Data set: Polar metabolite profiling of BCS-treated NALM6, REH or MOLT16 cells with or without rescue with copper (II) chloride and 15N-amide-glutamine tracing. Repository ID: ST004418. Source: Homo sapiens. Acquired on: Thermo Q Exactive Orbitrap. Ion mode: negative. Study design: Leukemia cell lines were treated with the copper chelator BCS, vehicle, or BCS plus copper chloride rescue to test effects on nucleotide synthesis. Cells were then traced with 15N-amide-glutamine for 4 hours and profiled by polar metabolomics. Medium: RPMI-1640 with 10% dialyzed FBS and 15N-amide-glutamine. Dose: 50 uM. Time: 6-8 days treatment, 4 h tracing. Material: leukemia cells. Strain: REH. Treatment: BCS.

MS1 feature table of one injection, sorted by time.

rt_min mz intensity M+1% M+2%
0.08 131.038 3.0e5 - -
0.36 80.965 1.7e6 - -
0.41 154.949 2.5e5 - -
0.41 232.926 1.7e5 - -
0.84 80.965 1.6e6 - -
1.11 136.053 5.1e5 - -
1.11 131.038 2.9e5 - -
1.11 150.032 1.8e5 - -
1.11 160.053 1.7e5 - -
1.66 834.531 3.8e5 79 -
1.66 838.562 3.5e5 49 19
1.66 810.531 1.7e5 56 -
1.68 654.304 1.0e6 31 6
1.68 484.307 5.3e5 29 -
1.68 626.273 1.6e5 - -
1.69 885.552 2.5e6 56 21
1.69 883.536 7.2e5 50 -
1.69 788.548 6.9e5 48 -
1.69 748.529 5.8e5 50 -
1.69 747.520 4.3e5 - -
1.69 836.546 3.9e5 62 -
1.69 812.547 3.2e5 49 -
1.69 857.520 2.9e5 - -
1.69 786.532 2.5e5 - -
1.69 861.552 2.4e5 60 -
1.69 312.292 2.0e5 14 -
1.69 149.048 1.8e5 - -
1.69 166.064 1.8e5 - -
1.69 187.064 1.6e5 - -
1.69 434.310 1.6e5 29 -
1.74 80.965 1.8e6 - -
1.76 766.542 7.3e5 - -
1.76 107.038 5.7e5 - -
1.76 722.515 5.0e5 49 -
1.76 746.515 3.6e5 - -
1.76 764.525 3.4e5 - -
1.76 760.515 3.3e5 - -
1.76 844.571 3.1e5 - -
1.76 843.561 2.6e5 - -
1.76 179.059 2.5e5 - -
1.76 108.022 2.4e5 - -
1.76 139.053 2.0e5 - -
1.76 716.526 1.8e5 - -
1.76 787.534 1.8e5 - -
1.76 768.552 1.7e5 - -
1.76 774.545 1.7e5 - -
1.76 858.524 1.7e5 - -
1.76 284.260 1.6e5 - -
1.76 186.080 1.6e5 - -
1.78 339.200 2.0e5 - -
1.79 311.169 5.0e5 19 -
1.79 265.149 4.6e5 - -
1.79 298.944 2.2e5 - -
1.84 152.990 2.1e6 - -
1.84 349.009 2.0e6 11 7
1.84 820.573 1.9e6 50 15
1.84 334.018 1.9e6 - -
1.84 347.035 1.5e6 - -
1.84 381.012 1.5e6 - -
1.84 382.006 1.4e6 14 -
1.84 846.588 1.1e6 46 -
1.84 276.988 9.6e5 - -
1.84 325.185 8.9e5 - -
1.84 260.993 8.8e5 14 -
1.84 308.982 8.8e5 11 -
1.84 180.014 7.8e5 - -
1.84 868.573 6.1e5 56 -
1.84 281.249 6.0e5 24 -
1.84 794.555 5.5e5 - -
1.84 870.588 5.5e5 62 -
1.84 818.557 5.4e5 46 -
1.84 227.203 5.3e5 - -
1.84 842.557 5.1e5 - -
1.84 763.562 4.9e5 - -
1.84 248.081 4.8e5 24 -
1.84 297.154 4.8e5 - -
1.84 379.028 4.7e5 - -
1.84 750.546 4.2e5 45 -
1.84 742.541 3.9e5 29 -
1.84 181.993 3.8e5 - -
1.84 395.038 3.8e5 - -
1.84 806.594 3.6e5 58 -
1.84 767.545 3.5e5 - -
1.84 168.968 3.3e5 - -
1.84 790.543 2.9e5 61 -
1.84 365.990 2.7e5 - -
1.84 336.022 2.6e5 - -
1.84 560.056 2.6e5 - -
1.84 854.593 2.5e5 - -
1.84 583.073 2.4e5 - -
1.84 239.130 2.4e5 - -
1.84 164.048 2.3e5 - -
1.84 845.575 2.3e5 - -
1.84 154.998 2.1e5 - -
1.84 576.052 2.1e5 - -
1.84 191.059 2.0e5 - -
1.84 828.577 1.9e5 - -
1.84 269.249 1.9e5 - -
1.84 410.979 1.8e5 - -
1.84 107.026 1.8e5 - -
